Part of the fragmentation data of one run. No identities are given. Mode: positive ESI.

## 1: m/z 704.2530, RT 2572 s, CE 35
(686.3676 29)
(572.3914 332)
(554.3516 104)
(434.3514 1000)
(416.2550 130)
(415.2844 24)
(398.1242 37)
(302.2247 248)
(284.1561 252)
(271.1550 206)
(266.2422 46)
(260.1650 74)

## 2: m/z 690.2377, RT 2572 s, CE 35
(672.2566 42)
(558.2881 359)
(540.2758 356)
(475.2275 37)
(457.2429 72)
(439.1086 21)
(420.2396 585)
(402.2160 202)
(384.3074 172)
(379.3041 28)
(366.2380 25)
(313.0330 29)
(288.2606 246)
(272.1745 26)
(271.0833 121)
(270.1454 1000)
(252.1059 72)
(246.1850 41)

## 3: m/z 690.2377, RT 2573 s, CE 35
(672.5978 37)
(559.3466 86)
(558.3054 357)
(541.2731 102)
(540.2993 282)
(457.2386 51)
(439.1442 21)
(421.2790 115)
(420.2634 614)
(403.2784 34)
(402.2339 176)
(385.3431 33)
(384.2477 137)
(379.1356 73)
(366.2415 20)
(289.2419 32)
(288.1958 211)
(272.1936 47)
(271.1402 226)
(270.1335 1000)
(252.1900 76)
(246.0878 57)

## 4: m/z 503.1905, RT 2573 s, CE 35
(485.2136 89)
(341.0977 172)
(323.1684 1000)
(311.2213 417)
(291.1914 94)
(217.0454 36)
(187.1161 26)
(179.0513 23)
(175.0237 74)
(160.9337 109)

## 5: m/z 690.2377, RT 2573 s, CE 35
(673.2851 99)
(560.3138 121)
(559.2906 480)
(558.3312 105)
(542.3225 91)
(541.2891 542)
(540.2570 109)
(458.2657 90)
(422.2678 116)
(421.2418 731)
(420.2038 411)
(403.2484 200)
(402.3412 209)
(385.2652 168)
(384.2638 160)
(289.1107 225)
(288.1601 295)
(272.2108 261)
(271.1870 979)
(270.1530 1000)
(253.1869 64)
(252.2216 83)

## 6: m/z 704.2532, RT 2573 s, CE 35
(686.4600 45)
(572.3653 367)
(554.4080 139)
(434.3165 1000)
(416.3245 120)
(398.3672 48)
(313.1850 24)
(302.1772 160)
(284.1577 275)
(271.1802 142)
(266.1265 22)
(260.1273 58)

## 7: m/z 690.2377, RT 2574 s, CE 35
(672.4053 42)
(558.3851 375)
(540.3516 345)
(457.2961 58)
(439.2914 27)
(420.2745 545)
(402.1927 225)
(384.2795 196)
(379.0390 62)
(366.2346 22)
(288.1497 240)
(272.2389 45)
(271.1050 117)
(270.1516 1000)
(252.2298 81)
(246.2173 44)

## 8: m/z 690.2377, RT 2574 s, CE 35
(673.4492 23)
(672.3296 50)
(559.2552 98)
(558.2795 330)
(541.2913 70)
(540.2000 264)
(475.1741 31)
(457.2172 51)
(439.2247 22)
(421.2763 112)
(420.2446 628)
(403.1680 34)
(402.2277 171)
(384.2092 184)
(379.1200 62)
(289.1304 28)
(288.1699 263)
(272.2120 44)
(271.1269 248)
(270.1303 1000)
(252.1404 74)
(246.1784 46)

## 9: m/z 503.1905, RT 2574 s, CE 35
(485.3217 76)
(341.0832 187)
(323.1424 1000)
(311.2102 433)
(291.2061 72)
(279.1131 24)
(217.0688 32)
(187.0911 30)
(179.0521 29)
(175.0741 71)
(160.9991 103)

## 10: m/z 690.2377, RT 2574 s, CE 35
(560.3659 80)
(559.3436 485)
(558.3060 117)
(542.3806 86)
(541.2972 297)
(540.2986 89)
(458.3336 49)
(422.3002 83)
(421.2974 446)
(420.3378 387)
(403.2731 138)
(402.2988 132)
(385.3214 111)
(384.3176 112)
(289.2438 192)
(288.1848 256)
(273.2960 54)
(272.1738 188)
(271.1762 713)
(270.2061 1000)
(252.1514 99)
(247.1794 46)

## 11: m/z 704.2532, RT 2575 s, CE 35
(572.3159 341)
(554.4166 151)
(434.4163 1000)
(416.4009 109)
(302.2151 222)
(284.2416 333)
(271.1798 120)
(266.0932 40)
(260.2433 27)

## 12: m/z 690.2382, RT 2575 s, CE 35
(672.3632 29)
(558.2665 316)
(540.2269 259)
(457.2175 52)
(439.1754 30)
(420.3286 533)
(402.2517 156)
(384.2379 125)
(379.2766 60)
(288.2626 218)
(272.2863 33)
(271.2082 86)
(270.1607 1000)
(252.1873 69)
(246.1646 28)

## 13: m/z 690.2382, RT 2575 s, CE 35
(672.3957 56)
(559.3749 93)
(558.3253 355)
(541.4116 115)
(540.2740 307)
(475.3196 37)
(457.2940 83)
(421.2636 119)
(420.2410 610)
(403.3007 34)
(402.2795 226)
(385.2519 36)
(384.2339 194)
(379.1323 50)
(366.2852 28)
(289.1775 31)
(288.1855 273)
(272.1935 48)
(271.1810 265)
(270.1612 1000)
(252.2414 68)
(246.1093 40)

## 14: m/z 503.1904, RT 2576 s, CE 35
(485.0772 69)
(341.0553 257)
(323.1429 1000)
(311.2211 419)
(291.2336 85)
(279.2023 20)
(217.0921 48)
(187.1031 39)
(179.0785 26)
(175.0919 78)
(161.0050 89)

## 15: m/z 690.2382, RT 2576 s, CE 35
(673.2826 86)
(560.4475 115)
(559.3510 519)
(558.3398 93)
(542.3566 142)
(541.2717 425)
(540.2944 142)
(458.2144 90)
(422.3123 117)
(421.3080 601)
(420.2314 561)
(403.3441 187)
(402.2698 135)
(385.2499 197)
(384.2199 127)
(380.3185 99)
(289.1757 187)
(288.1961 276)
(272.1472 202)
(271.1627 874)
(270.1432 1000)
(253.2210 86)

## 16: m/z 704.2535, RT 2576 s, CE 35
(572.3870 330)
(554.3475 127)
(434.3121 1000)
(416.2743 106)
(398.2619 40)
(302.2592 175)
(284.2385 294)
(271.1799 139)
(266.0101 35)
(260.2085 34)

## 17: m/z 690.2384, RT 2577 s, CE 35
(672.3321 34)
(558.3519 360)
(540.3308 402)
(522.2405 25)
(475.1679 35)
(457.2785 47)
(439.2468 32)
(433.1376 20)
(420.2247 671)
(402.3120 241)
(384.3259 195)
(379.1562 86)
(366.1884 42)
(313.1717 27)
(312.1293 26)
(288.1672 267)
(272.2082 46)
(271.1516 159)
(270.2118 1000)
(252.1603 106)
(246.2781 39)

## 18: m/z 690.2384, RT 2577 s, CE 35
(672.4128 53)
(559.4005 89)
(558.3482 356)
(541.3212 106)
(540.2525 279)
(475.1917 26)
(457.2358 43)
(421.2603 102)
(420.2831 537)
(403.2634 36)
(402.2790 160)
(385.2061 24)
(384.2383 164)
(379.1164 55)
(313.1553 27)
(289.1624 48)
(288.1659 231)
(272.2538 44)
(271.1500 229)
(270.1926 1000)
(252.2493 52)
(246.2046 46)

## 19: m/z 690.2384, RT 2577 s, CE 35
(560.2726 119)
(559.2690 548)
(558.3127 125)
(542.3557 141)
(541.2993 420)
(540.3127 109)
(458.2877 63)
(422.3159 111)
(421.2629 587)
(420.2826 527)
(403.2637 193)
(402.2628 181)
(385.2311 161)
(384.3029 138)
(289.1404 197)
(288.1564 274)
(272.1306 233)
(271.1279 942)
(270.1683 1000)
(253.1647 79)
(252.2119 103)
(246.2470 67)

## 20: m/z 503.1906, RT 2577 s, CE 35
(485.2336 92)
(341.0743 210)
(323.2343 1000)
(311.2184 402)
(291.1344 111)
(217.1905 51)
(187.0206 42)
(179.1572 34)
(175.1095 59)
(161.0718 100)

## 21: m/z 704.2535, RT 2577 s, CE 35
(686.4399 39)
(572.3000 377)
(554.3144 154)
(434.2951 1000)
(416.3411 99)
(398.1826 39)
(302.1078 186)
(284.1450 228)
(271.1511 141)
(266.0446 22)

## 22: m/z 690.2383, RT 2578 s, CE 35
(672.4455 99)
(582.4929 24)
(558.3989 359)
(540.2811 319)
(457.2348 62)
(420.1931 575)
(402.2679 179)
(384.3634 179)
(379.2285 73)
(360.9627 22)
(337.2538 23)
(313.1469 36)
(288.1273 259)
(272.1760 29)
(271.1288 107)
(270.1632 1000)
(252.2254 63)
(246.1386 44)

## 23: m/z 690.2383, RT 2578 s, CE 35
(672.4212 33)
(559.3863 87)
(558.3144 344)
(541.4056 126)
(540.3054 290)
(457.3458 48)
(439.3325 20)
(421.3653 112)
(420.2751 543)
(403.2892 27)
(402.1966 161)
(384.2508 178)
(379.1415 62)
(366.3355 24)
(313.2433 34)
(289.2296 29)
(288.1188 273)
(272.1967 48)
(271.1170 248)
(270.1517 1000)
(252.2060 76)
(246.1878 52)

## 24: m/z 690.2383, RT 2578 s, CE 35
(673.3723 80)
(560.4324 95)
(559.3182 451)
(558.4373 114)
(542.3869 98)
(541.3127 413)
(540.4612 112)
(458.3109 89)
(422.2368 111)
(421.2920 641)
(420.2472 466)
(403.2564 205)
(402.2208 150)
(385.2644 128)
(384.1948 151)
(380.2286 95)
(289.3026 165)
(288.1419 258)
(272.1524 252)
(271.1148 931)
(270.1517 1000)
(252.1389 74)

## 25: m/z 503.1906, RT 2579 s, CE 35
(485.0641 78)
(341.1639 219)
(323.2450 1000)
(311.2256 378)
(295.2261 22)
(291.1815 101)
(217.0251 30)
(187.1302 33)
(179.1384 20)
(175.0585 97)
(160.9993 75)

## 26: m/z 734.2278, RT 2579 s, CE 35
(688.3249 45)
(602.2855 1000)
(584.2563 44)
(464.3271 177)
(446.3024 47)
(428.2468 61)
(410.2277 70)
(332.1633 280)
(314.0911 205)
(296.0978 75)
(271.1370 68)

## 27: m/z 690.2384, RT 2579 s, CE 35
(672.3824 52)
(558.2561 387)
(540.2406 411)
(475.1229 43)
(457.3015 67)
(439.1884 35)
(420.2464 649)
(402.2963 196)
(384.2354 190)
(379.2373 81)
(366.2363 43)
(313.3246 25)
(288.2081 277)
(272.2081 40)
(271.2033 117)
(270.1870 1000)
(252.1320 76)
(246.2433 63)
(216.1810 31)

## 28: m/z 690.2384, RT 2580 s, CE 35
(672.3381 31)
(559.4261 124)
(558.2629 331)
(541.3486 110)
(540.1959 212)
(475.1176 32)
(457.0867 56)
(421.2267 126)
(420.2222 556)
(403.2849 27)
(402.2122 179)
(385.3227 41)
(384.2867 192)
(379.0851 57)
(366.2739 21)
(289.2430 21)
(288.1531 238)
(272.1089 43)
(271.1370 227)
(270.1261 1000)
(252.0574 75)
(246.2252 33)

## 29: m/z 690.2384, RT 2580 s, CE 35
(560.4318 120)
(559.2983 402)
(558.5110 95)
(542.3537 108)
(541.3138 431)
(540.2455 96)
(422.3834 115)
(421.2908 607)
(420.2726 355)
(404.2916 99)
(403.3017 162)
(402.3099 158)
(385.3133 159)
(384.2514 119)
(380.2357 88)
(289.2221 134)
(288.2026 220)
(272.0820 215)
(271.1564 921)
(270.1799 1000)
(253.2684 70)
(252.0415 63)

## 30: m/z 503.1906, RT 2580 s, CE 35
(485.3699 90)
(476.0766 70)
(475.4177 69)
(474.3614 39)
(472.3896 56)
(461.2604 36)
(458.7046 81)
(457.3839 106)
(447.4083 53)
(437.3552 39)
(432.7994 113)
(387.2532 61)
(371.3396 151)
(359.2852 35)
(341.0351 90)
(327.2900 50)
(323.1858 1000)
(311.2452 115)
(297.0735 42)
(174.9998 38)
(161.0152 74)
(160.0251 33)

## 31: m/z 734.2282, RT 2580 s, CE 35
(688.2962 44)
(602.2941 1000)
(584.3043 50)
(464.3282 205)
(446.3439 73)
(428.3699 46)
(410.2195 79)
(332.2520 295)
(314.1748 213)
(296.2464 56)
(271.0163 94)

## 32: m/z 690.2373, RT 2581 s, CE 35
(672.4288 24)
(558.3524 366)
(540.3383 313)
(475.0566 38)
(457.2616 44)
(439.1663 25)
(420.2277 473)
(415.3453 20)
(402.2798 164)
(384.2191 197)
(379.1223 74)
(366.3478 29)
(288.1728 263)
(272.0342 35)
(271.1451 114)
(270.1557 1000)
(252.2451 60)
(246.1594 47)

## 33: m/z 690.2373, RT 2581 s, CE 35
(672.3123 49)
(559.3510 84)
(558.2886 323)
(541.3500 88)
(540.2733 300)
(457.1813 57)
(439.2596 22)
(421.3519 117)
(420.2269 554)
(403.4556 33)
(402.2881 203)
(385.2045 33)
(384.2751 191)
(379.1191 45)
(289.1085 40)
(288.1160 281)
(272.1487 23)
(271.1693 274)
(270.1229 1000)
(253.2359 24)
(252.0668 71)
(246.2303 56)

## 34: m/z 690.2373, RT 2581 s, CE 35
(673.3843 90)
(560.2459 103)
(559.3373 425)
(558.3442 78)
(542.3208 110)
(541.2444 466)
(540.2130 109)
(476.1697 65)
(422.2662 89)
(421.2621 589)
(420.2302 453)
(403.2192 161)
(402.2495 137)
(385.2436 162)
(384.1954 95)
(289.1185 140)
(288.2143 203)
(272.1215 204)
(271.1134 857)
(270.1550 1000)
(253.1978 51)
(252.1682 104)

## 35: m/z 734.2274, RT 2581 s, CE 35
(688.3851 45)
(602.2544 1000)
(584.3165 38)
(464.2413 164)
(446.2279 60)
(428.2721 64)
(410.2900 112)
(332.2570 270)
(314.1438 210)
(296.1319 67)
(271.0278 62)
(268.2576 25)

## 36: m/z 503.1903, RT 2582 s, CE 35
(488.0688 183)
(485.4455 493)
(484.8286 611)
(475.6727 123)
(473.3436 185)
(460.8945 148)
(460.0805 207)
(459.0951 118)
(457.1260 284)
(443.4173 148)
(437.9844 227)
(431.4321 120)
(417.4913 114)
(369.3237 139)
(365.1946 111)
(361.2730 141)
(357.3649 116)
(341.0673 621)
(323.0239 1000)
(311.1547 385)
(291.1209 205)
(226.9661 151)

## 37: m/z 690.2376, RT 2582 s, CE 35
(672.4247 36)
(558.3555 376)
(540.3287 369)
(457.2315 58)
(439.0977 25)
(420.2348 547)
(402.2990 199)
(384.3212 170)
(379.1745 58)
(366.3441 26)
(312.2224 24)
(288.2039 231)
(271.1791 74)
(270.1013 1000)
(252.1867 74)
(246.2154 43)

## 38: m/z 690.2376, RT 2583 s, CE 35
(673.3953 100)
(560.4166 105)
(559.3075 386)
(558.4044 148)
(542.2187 109)
(541.3207 445)
(540.2994 125)
(422.3421 103)
(421.2431 579)
(420.3340 462)
(403.3029 201)
(402.2876 156)
(385.2283 151)
(384.2021 157)
(289.2379 184)
(288.1588 232)
(272.1840 287)
(271.1575 976)
(270.1961 1000)
(253.2153 65)
(252.1989 61)
(246.1586 61)

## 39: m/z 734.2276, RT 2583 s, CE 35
(688.2791 21)
(602.2749 1000)
(584.2378 38)
(464.2387 195)
(446.2891 58)
(428.2309 54)
(410.1714 90)
(332.1942 300)
(314.1076 204)
(296.0928 71)
(271.1259 67)

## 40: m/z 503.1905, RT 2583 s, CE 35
(485.7955 289)
(485.0161 1000)
(471.0717 134)
(469.8224 162)
(443.3442 140)
(416.2784 156)
(395.4435 189)
(383.1685 178)
(381.3446 140)
(371.2834 172)
(351.3212 133)
(341.3269 163)
(327.2934 184)
(323.2442 774)
(320.0878 126)
(317.9765 140)
(311.2379 253)
(291.2862 136)
(251.2262 128)
(237.2027 442)
(187.1173 259)
(175.1035 375)

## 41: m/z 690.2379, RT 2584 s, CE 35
(672.3352 51)
(558.2585 302)
(540.3553 333)
(457.2172 41)
(439.1914 22)
(420.2000 583)
(402.2686 156)
(384.2933 171)
(379.1075 62)
(366.3400 24)
(288.1990 213)
(272.2281 23)
(271.1108 117)
(270.1549 1000)
(252.2110 51)
(246.1424 36)
(216.1984 20)

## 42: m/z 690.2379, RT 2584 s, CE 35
(672.3696 56)
(559.2169 85)
(558.3087 319)
(541.2873 80)
(540.3008 293)
(475.2554 43)
(457.2765 56)
(421.2898 117)
(420.2208 563)
(403.2192 33)
(402.2387 214)
(385.2555 22)
(384.2548 165)
(379.1184 77)
(289.1660 32)
(288.1356 267)
(272.1969 41)
(271.1097 236)
(270.1443 1000)
(252.1610 91)
(246.1631 77)

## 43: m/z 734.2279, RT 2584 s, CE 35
(688.2629 43)
(602.2640 1000)
(584.2764 44)
(464.3171 162)
(446.1920 50)
(428.2913 49)
(410.2506 81)
(332.1744 240)
(314.1631 177)
(296.1766 61)
(271.1405 65)

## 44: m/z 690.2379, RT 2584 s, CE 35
(673.3752 53)
(560.2664 119)
(559.3043 516)
(558.3280 107)
(542.3840 151)
(541.3214 382)
(540.6265 124)
(475.8577 50)
(458.1437 68)
(422.2936 128)
(421.2516 516)
(420.2322 458)
(403.3135 154)
(402.2422 112)
(385.2350 193)
(384.2229 118)
(289.2036 173)
(288.1758 217)
(272.2182 182)
(271.1676 833)
(270.1464 1000)
(252.1343 100)

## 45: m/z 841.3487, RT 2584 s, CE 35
(809.3426 1000)
(805.3779 35)
(791.4387 77)
(684.2637 343)
(679.2816 366)
(670.1634 86)
(652.3521 272)
(647.3666 511)
(643.2510 65)
(629.2346 48)
(626.3129 178)
(611.4048 22)
(603.2663 56)
(522.3299 57)
(508.1359 24)
(490.2881 44)
(464.3760 36)
(401.2117 26)

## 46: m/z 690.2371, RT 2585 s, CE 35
(672.3697 71)
(558.3087 405)
(540.2366 388)
(522.2289 24)
(457.1605 56)
(420.2433 566)
(402.2975 181)
(384.3164 174)
(379.1622 54)
(313.2874 22)
(288.2670 264)
(272.1956 27)
(271.1104 114)
(270.1751 1000)
(252.2004 74)
(246.1661 29)

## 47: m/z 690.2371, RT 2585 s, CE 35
(672.4133 78)
(559.3261 104)
(558.2830 345)
(541.3292 131)
(540.2581 365)
(475.1932 31)
(458.4331 28)
(457.2382 64)
(421.2903 107)
(420.2603 687)
(403.2874 39)
(402.1620 177)
(385.2568 30)
(384.3097 146)
(379.2703 36)
(289.2883 24)
(288.2093 265)
(272.1289 48)
(271.1916 214)
(270.1582 1000)
(252.1272 77)
(246.1942 34)

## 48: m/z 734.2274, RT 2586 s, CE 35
(688.2628 35)
(602.3529 1000)
(584.3171 38)
(464.2500 176)
(446.3019 50)
(428.2925 34)
(410.3144 95)
(332.1798 262)
(314.1950 181)
(296.0706 59)
(271.1086 66)

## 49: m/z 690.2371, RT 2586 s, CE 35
(673.3795 67)
(560.3155 108)
(559.2648 471)
(558.4641 160)
(542.3151 118)
(541.3205 424)
(540.2252 93)
(422.4054 153)
(421.2876 575)
(420.2863 412)
(403.2525 195)
(402.1994 119)
(385.2891 151)
(384.3290 133)
(380.2464 66)
(289.2406 160)
(288.2107 200)
(272.1252 301)
(271.1650 866)
(270.1650 1000)
(253.2305 83)
(246.0600 64)

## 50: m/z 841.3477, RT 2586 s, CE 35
(823.4965 34)
(809.3467 1000)
(805.3588 22)
(791.3660 95)
(773.3802 22)
(684.2706 348)
(679.4464 316)
(678.8433 36)
(670.1281 72)
(652.3680 244)
(647.3895 441)
(643.2812 61)
(629.3950 59)
(626.4240 177)
(603.2449 63)
(522.2130 55)
(490.3452 46)
(464.3760 48)
(401.2624 25)

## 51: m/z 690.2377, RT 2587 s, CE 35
(672.4002 39)
(589.0873 23)
(558.2825 301)
(540.2524 353)
(475.1531 32)
(457.2614 88)
(420.2391 553)
(402.2577 168)
(384.2766 187)
(379.1101 83)
(313.0721 32)
(288.1511 227)
(272.1858 25)
(271.1936 95)
(270.1305 1000)
(252.2314 78)
(246.1831 51)

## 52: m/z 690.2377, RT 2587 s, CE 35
(672.2283 49)
(559.3399 96)
(558.3010 378)
(541.3057 94)
(540.2619 280)
(457.1848 46)
(439.2535 28)
(421.3193 109)
(420.2808 628)
(403.3442 29)
(402.2430 181)
(385.3041 28)
(384.2452 168)
(379.2637 43)
(366.3718 30)
(289.1728 32)
(288.1654 219)
(272.2366 30)
(271.1631 210)
(270.1887 1000)
(252.0807 65)
(246.2132 46)

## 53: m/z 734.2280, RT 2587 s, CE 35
(688.2449 29)
(602.2386 1000)
(584.2604 41)
(464.2328 180)
(446.2784 45)
(428.2677 45)
(410.2631 81)
(332.1915 292)
(314.1626 224)
(296.1442 69)
(271.1860 91)

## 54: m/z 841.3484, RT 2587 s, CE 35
(823.4355 29)
(809.3134 1000)
(805.2784 25)
(791.4158 110)
(773.3401 24)
(765.3362 25)
(684.2912 358)
(679.3384 392)
(670.1840 81)
(652.3085 250)
(647.3940 459)
(643.3343 38)
(629.2950 48)
(626.3811 207)
(611.3939 27)
(603.3429 47)
(522.1943 50)
(490.1790 35)
(464.3558 38)
(401.2337 27)

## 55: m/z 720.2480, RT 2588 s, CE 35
(702.4816 83)
(701.5123 31)
(588.4321 366)
(570.2364 355)
(505.3019 32)
(487.2021 96)
(469.2050 35)
(420.2461 557)
(409.2913 99)
(402.2364 167)
(384.2505 126)
(343.1309 31)
(301.1753 179)
(288.2010 204)
(286.1000 34)
(270.1140 1000)
(252.2307 70)
(246.1256 50)

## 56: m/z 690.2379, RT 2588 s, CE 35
(672.3391 43)
(558.2476 500)
(540.2679 356)
(475.1730 33)
(457.1145 41)
(439.1795 22)
(420.2632 580)
(402.2313 180)
(384.3020 168)
(379.0353 48)
(366.2153 22)
(313.1977 33)
(288.2120 267)
(272.1670 28)
(271.1130 131)
(270.1313 1000)
(252.1925 63)
(246.1786 43)

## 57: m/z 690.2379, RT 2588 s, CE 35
(672.3737 45)
(559.3303 162)
(558.2901 432)
(541.3672 93)
(540.2669 276)
(475.1954 25)
(457.1719 51)
(421.2672 133)
(420.2721 626)
(415.3307 23)
(403.3797 46)
(402.3353 143)
(385.2097 41)
(384.2321 162)
(379.2070 52)
(289.2339 52)
(288.1671 321)
(272.2862 41)
(271.0873 261)
(270.1657 1000)
(252.2194 61)
(246.1512 56)

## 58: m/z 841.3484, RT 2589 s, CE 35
(823.5098 20)
(809.3579 1000)
(791.4865 119)
(765.3437 20)
(684.2930 338)
(679.2967 341)
(670.1334 97)
(652.3682 282)
(647.3772 465)
(643.2311 34)
(629.3958 43)
(626.3629 186)
(611.3525 32)
(603.3154 35)
(522.3096 52)
(490.3620 34)
(464.2263 40)
(401.2958 39)

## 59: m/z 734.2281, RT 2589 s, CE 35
(688.3692 44)
(602.2418 1000)
(584.3160 51)
(464.2581 182)
(446.3101 54)
(428.2509 51)
(410.2291 77)
(332.1812 323)
(314.2065 202)
(296.1854 68)
(271.0873 86)

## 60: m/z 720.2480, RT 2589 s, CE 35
(702.2975 49)
(588.3154 343)
(570.2844 347)
(505.2485 25)
(487.2325 61)
(469.1797 27)
(420.2610 571)
(409.2136 72)
(402.2410 165)
(384.2502 134)
(366.3445 26)
(343.1631 43)
(301.1904 203)
(288.2484 222)
(286.1605 26)
(270.1440 1000)
(258.2339 28)
(252.2197 42)
(246.1915 47)

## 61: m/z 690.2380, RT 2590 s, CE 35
(672.4026 49)
(558.2575 600)
(540.2638 366)
(475.2404 28)
(457.2525 46)
(439.1460 20)
(420.3090 666)
(402.2705 169)
(384.2910 130)
(379.1669 51)
(366.2977 26)
(288.2209 341)
(271.1782 104)
(270.1509 1000)
(252.1827 90)
(246.1110 41)

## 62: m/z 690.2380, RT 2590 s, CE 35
(672.2170 27)
(559.3427 151)
(558.2811 489)
(541.3522 109)
(540.2829 329)
(457.2657 39)
(439.2664 27)
(421.3741 147)
(420.1927 678)
(403.1826 40)
(402.2357 202)
(385.2484 34)
(384.2635 168)
(379.2055 49)
(366.2756 26)
(289.3206 50)
(288.2172 341)
(272.0721 53)
(271.1007 334)
(270.1462 1000)
(252.2080 55)
(246.1764 40)

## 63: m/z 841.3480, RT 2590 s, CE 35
(823.4675 31)
(809.3341 1000)
(805.4502 24)
(791.3721 98)
(684.3511 302)
(683.7423 31)
(679.2608 365)
(670.2560 98)
(652.3918 256)
(647.3190 412)
(643.3752 42)
(629.3419 51)
(626.3703 209)
(611.3201 24)
(603.2838 44)
(522.2728 61)
(490.2831 29)
(464.2708 53)
(401.2908 30)

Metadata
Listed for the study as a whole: Petroselinum crispum, blank sample
Instrument: LTQ-FT (Thermo Fisher Scientific)
Sample: tissue: shoot; organism: Petroselinum crispum; treatment: cultivation shelf grown; cultivar: Paramount
Title: LC-MS analysis of parsley
